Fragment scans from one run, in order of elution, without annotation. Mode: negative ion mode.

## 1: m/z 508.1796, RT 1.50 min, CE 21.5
68.994 91
70.890 187
82.110 33
90.882 34
112.984 999
135.126 31
252.177 32
279.231 32
280.236 85
372.053 33

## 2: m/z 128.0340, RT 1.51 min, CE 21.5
70.918 895
70.922 459
75.419 223
99.658 223
99.742 263
114.711 222
128.034 999

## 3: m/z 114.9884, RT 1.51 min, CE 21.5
68.994 353
97.930 126
99.924 999
114.989 50

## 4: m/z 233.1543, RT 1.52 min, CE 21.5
62.479 10
70.462 42
70.466 38
188.941 19
233.154 999

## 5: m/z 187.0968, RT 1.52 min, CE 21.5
70.037 378
98.938 61
99.924 160
113.925 178
125.096 504
142.897 50
143.897 49
158.892 52
159.894 44
187.097 999

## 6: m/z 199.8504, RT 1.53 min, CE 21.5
156.894 23
199.850 999

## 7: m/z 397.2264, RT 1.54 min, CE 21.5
173.835 15
203.182 15
286.292 16
397.226 999

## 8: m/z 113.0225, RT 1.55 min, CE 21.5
68.994 999

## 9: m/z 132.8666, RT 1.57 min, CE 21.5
100.932 65
115.919 999
116.919 29
132.867 42

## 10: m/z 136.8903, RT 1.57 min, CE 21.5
57.072 30
93.033 87
93.044 80
136.890 999

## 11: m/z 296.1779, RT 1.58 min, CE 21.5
92.041 17
178.218 18
185.174 17
296.179 999

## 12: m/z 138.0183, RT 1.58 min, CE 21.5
51.901 105
138.018 999

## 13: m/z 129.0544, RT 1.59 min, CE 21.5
51.471 161
55.753 161
59.170 158
70.874 999
77.462 160
85.028 256
93.491 189
94.366 172
95.565 169

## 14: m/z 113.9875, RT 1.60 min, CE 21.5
68.994 999
69.015 37
69.998 856
97.930 159
108.135 34
113.988 150

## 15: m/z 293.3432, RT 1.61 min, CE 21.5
96.958 999

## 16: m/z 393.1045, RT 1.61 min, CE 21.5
99.068 38
100.932 35
115.919 42
116.927 205
148.136 34
180.889 999
313.148 124
375.125 52
379.317 42
393.102 345

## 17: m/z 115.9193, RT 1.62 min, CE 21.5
99.924 102
115.919 999

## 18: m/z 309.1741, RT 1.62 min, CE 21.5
70.036 7
150.807 7
155.106 9
163.805 7
171.102 20
171.115 8
185.118 14
265.216 15
291.197 33
309.174 999

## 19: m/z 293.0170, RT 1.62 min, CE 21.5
96.958 999

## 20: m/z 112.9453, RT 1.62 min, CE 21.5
68.994 999

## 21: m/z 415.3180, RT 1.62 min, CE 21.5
74.001 280
102.055 999
107.935 324
112.984 350
179.882 546

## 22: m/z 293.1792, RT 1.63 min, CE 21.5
96.958 10
293.179 999

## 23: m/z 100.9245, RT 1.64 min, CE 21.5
99.890 8
99.924 440
100.924 827
100.932 999

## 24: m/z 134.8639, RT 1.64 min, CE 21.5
99.924 249
117.918 659
127.870 169
134.865 999

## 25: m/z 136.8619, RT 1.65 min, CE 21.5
69.982 647
69.986 999
93.033 427
93.045 234
136.862 233

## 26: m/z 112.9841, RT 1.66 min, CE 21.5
68.994 999
112.984 102

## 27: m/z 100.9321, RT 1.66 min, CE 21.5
99.924 421
100.924 855
100.932 999
100.968 7

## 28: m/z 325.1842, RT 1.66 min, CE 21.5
69.067 115
175.865 5
183.013 5
325.184 999

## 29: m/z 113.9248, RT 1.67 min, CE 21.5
64.947 21
68.994 565
69.998 496
97.930 65
113.925 999

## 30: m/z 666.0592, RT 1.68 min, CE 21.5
69.995 84
69.999 138
74.005 28
74.009 63
159.042 19
225.138 23
666.059 999

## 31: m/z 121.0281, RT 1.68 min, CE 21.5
52.994 28
69.913 315
121.028 999

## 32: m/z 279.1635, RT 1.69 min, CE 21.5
73.890 21
96.917 21
279.163 999

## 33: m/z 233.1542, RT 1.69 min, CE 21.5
69.926 84
71.915 7
83.049 13
83.895 7
100.857 7
149.978 7
188.942 10
233.154 999

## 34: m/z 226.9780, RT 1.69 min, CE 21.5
51.098 38
68.994 81
70.462 200
70.466 114
77.724 34
79.648 34
112.984 999
135.361 35

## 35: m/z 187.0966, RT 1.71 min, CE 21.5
97.930 75
98.938 73
99.924 120
113.925 185
115.919 53
125.096 481
143.897 80
158.892 59
159.893 100
187.097 999

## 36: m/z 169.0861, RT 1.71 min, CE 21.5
71.045 507
92.079 90
125.096 999
134.893 161
169.086 275

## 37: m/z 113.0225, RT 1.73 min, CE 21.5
68.994 999

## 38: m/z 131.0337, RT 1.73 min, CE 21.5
85.064 117
87.044 218
99.924 999
102.074 97
113.925 900

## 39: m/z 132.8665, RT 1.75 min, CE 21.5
100.932 60
115.919 999
116.919 29
132.867 263

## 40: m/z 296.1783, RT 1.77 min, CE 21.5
77.976 23
216.217 24
296.179 999

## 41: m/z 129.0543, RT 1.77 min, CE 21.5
70.013 577
85.028 999
99.925 727

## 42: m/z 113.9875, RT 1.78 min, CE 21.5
68.994 999
69.998 840
97.930 196
105.128 31
113.988 192

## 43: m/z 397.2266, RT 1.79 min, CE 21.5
145.847 36
301.202 34
397.226 999

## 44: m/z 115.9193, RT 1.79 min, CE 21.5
69.345 46
69.350 17
99.924 109
115.919 999

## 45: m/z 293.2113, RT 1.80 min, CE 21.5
96.959 999

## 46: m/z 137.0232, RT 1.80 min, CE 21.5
52.902 91
93.033 410
93.044 110
113.952 94
137.023 999

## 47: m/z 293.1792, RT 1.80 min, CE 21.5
96.959 7
293.179 999

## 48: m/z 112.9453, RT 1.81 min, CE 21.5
68.994 999

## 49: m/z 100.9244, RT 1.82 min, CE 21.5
99.924 438
100.924 761
100.932 999
101.002 6
101.023 8

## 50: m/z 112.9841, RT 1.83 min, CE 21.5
68.994 999
112.984 100

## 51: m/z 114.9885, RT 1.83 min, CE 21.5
68.994 270
69.985 340
87.892 27
97.930 102
99.924 999

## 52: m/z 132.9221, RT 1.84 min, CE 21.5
100.932 56
115.919 999
116.919 40
132.922 193

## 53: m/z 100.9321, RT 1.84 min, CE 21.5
69.067 209
100.932 999

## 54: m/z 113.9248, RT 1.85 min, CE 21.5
53.991 18
68.994 459
69.998 455
72.904 19
82.048 19
97.930 87
113.925 999

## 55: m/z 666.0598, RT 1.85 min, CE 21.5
70.641 29
74.004 8
74.009 55
666.060 999

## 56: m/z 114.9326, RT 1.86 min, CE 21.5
68.994 195
97.930 87
99.924 659
114.933 999

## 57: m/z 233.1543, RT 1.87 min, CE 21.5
52.034 17
53.080 17
55.901 19
125.155 19
198.961 17
233.154 999

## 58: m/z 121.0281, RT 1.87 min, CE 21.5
51.014 19
77.953 21
121.028 999

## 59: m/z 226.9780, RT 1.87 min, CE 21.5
68.994 89
112.984 999
121.067 27

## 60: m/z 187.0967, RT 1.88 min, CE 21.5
70.033 35
70.037 227
97.930 37
98.937 39
99.924 81
113.925 95
115.919 32
125.096 420
159.893 37
187.097 999

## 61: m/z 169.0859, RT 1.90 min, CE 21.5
68.947 107
69.025 100
97.065 105
99.979 100
125.096 999
134.893 256
150.155 109
169.086 343

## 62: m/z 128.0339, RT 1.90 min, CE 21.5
58.935 158
71.218 216
71.225 532
71.229 326
77.338 180
82.663 161
88.846 150
99.451 178
123.133 155
128.034 999

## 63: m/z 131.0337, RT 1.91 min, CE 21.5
61.027 118
85.064 247
87.044 475
99.924 999
113.925 702
115.142 127
131.033 215

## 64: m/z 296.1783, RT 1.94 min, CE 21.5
70.955 37
70.959 69
115.905 22
278.220 19
296.179 999

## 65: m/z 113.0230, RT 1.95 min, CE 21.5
68.994 999

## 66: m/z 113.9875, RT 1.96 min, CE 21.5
57.068 40
65.074 43
68.036 50
68.994 999
69.975 49
69.998 881
97.930 175
113.987 172

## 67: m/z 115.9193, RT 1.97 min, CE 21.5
69.347 76
99.924 108
115.919 999

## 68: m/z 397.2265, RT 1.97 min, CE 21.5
69.040 567
226.986 20
273.969 22
281.102 21
397.226 999

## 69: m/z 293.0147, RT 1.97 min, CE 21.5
96.959 999

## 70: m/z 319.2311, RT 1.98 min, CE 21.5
60.997 32
75.097 31
174.924 38
242.986 36
307.718 48
319.231 999

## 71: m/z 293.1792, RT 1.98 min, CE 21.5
96.958 9
293.179 999

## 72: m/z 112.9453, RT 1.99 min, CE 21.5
68.994 999

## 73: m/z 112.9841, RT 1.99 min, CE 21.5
68.994 999
112.984 95

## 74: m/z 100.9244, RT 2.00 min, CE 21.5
99.924 497
100.924 927
100.932 999
100.963 17

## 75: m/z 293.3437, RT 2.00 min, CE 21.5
96.958 999

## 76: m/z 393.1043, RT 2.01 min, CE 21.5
58.947 36
65.093 32
102.009 43
115.919 63
116.927 249
180.889 999
277.916 35
313.148 103
375.127 64
385.192 37

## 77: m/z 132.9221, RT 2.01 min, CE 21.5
69.064 46
69.068 175
100.932 58
115.919 999
116.920 45
132.922 204

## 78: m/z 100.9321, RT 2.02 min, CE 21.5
94.927 12
100.932 999

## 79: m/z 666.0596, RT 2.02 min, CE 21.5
74.004 10
74.009 55
666.059 999

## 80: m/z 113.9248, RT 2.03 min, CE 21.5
57.953 25
68.994 498
69.998 480
70.095 111
70.099 134
97.930 95
113.925 999

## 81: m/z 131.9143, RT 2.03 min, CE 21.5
86.972 22
99.924 324
100.932 29
115.919 999

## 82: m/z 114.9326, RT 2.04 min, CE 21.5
57.987 30
68.885 32
68.994 221
97.930 114
99.924 649
114.933 999

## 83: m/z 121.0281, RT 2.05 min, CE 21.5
51.887 28
56.460 33
65.776 29
71.223 108
71.227 87
94.176 36
121.028 999

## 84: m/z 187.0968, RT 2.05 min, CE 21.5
97.930 79
98.938 94
99.924 163
113.925 231
116.927 54
125.096 428
126.099 47
158.892 70
159.893 55
187.097 999

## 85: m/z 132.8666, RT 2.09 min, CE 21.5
100.932 57
115.919 999
116.919 25
132.866 33

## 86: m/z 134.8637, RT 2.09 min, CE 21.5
115.088 255
117.918 999
134.864 973

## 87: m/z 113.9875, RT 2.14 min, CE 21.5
68.994 911
69.998 999
95.099 58
97.930 278
113.987 167

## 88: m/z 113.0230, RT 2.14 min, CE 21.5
68.994 999

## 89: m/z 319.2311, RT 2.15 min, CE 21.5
74.105 20
97.991 23
102.865 21
188.987 22
222.916 27
225.885 31
319.231 999

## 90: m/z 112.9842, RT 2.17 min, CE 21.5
68.994 999
112.984 108

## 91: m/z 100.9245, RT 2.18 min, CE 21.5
83.929 10
100.924 999

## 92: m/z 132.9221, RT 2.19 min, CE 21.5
100.932 56
115.919 999
116.920 51
132.922 210

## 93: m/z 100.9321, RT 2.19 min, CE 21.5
69.067 273
79.062 11
82.110 10
100.932 999

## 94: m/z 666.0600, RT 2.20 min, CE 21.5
70.959 44
72.946 7
74.009 57
78.044 7
88.981 8
186.860 7
548.282 8
580.314 8
666.060 999

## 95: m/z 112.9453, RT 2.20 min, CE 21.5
68.994 999

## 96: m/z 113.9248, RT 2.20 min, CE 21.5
66.993 25
68.994 500
69.998 508
97.930 110
113.925 999

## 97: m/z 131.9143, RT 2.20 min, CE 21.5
55.068 22
99.924 267
100.932 39
115.919 999
125.889 21

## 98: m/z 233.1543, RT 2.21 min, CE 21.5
83.049 21
166.944 13
188.942 20
233.154 999

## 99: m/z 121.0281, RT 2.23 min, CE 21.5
67.770 31
71.224 134
71.228 87
98.343 33
113.365 33
118.995 36
119.344 36
121.028 999

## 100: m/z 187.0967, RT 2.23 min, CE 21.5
97.930 66
98.937 88
99.924 154
113.925 230
115.919 50
116.927 96
125.096 399
142.927 70
159.893 78
187.097 999

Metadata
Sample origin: Solanum lycopersicum
Instrument: Thermo Q Exactive Plus Orbitrap
Study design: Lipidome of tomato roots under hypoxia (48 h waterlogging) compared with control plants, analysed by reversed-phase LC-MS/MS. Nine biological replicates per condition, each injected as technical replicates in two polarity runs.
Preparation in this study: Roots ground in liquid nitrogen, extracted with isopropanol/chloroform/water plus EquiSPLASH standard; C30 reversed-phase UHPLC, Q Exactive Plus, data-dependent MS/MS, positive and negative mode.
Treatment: control (no waterlogging)
Material: roots
Method: C30 reversed phase, negative mode
Extract: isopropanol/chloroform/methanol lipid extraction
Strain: Moneymaker
Data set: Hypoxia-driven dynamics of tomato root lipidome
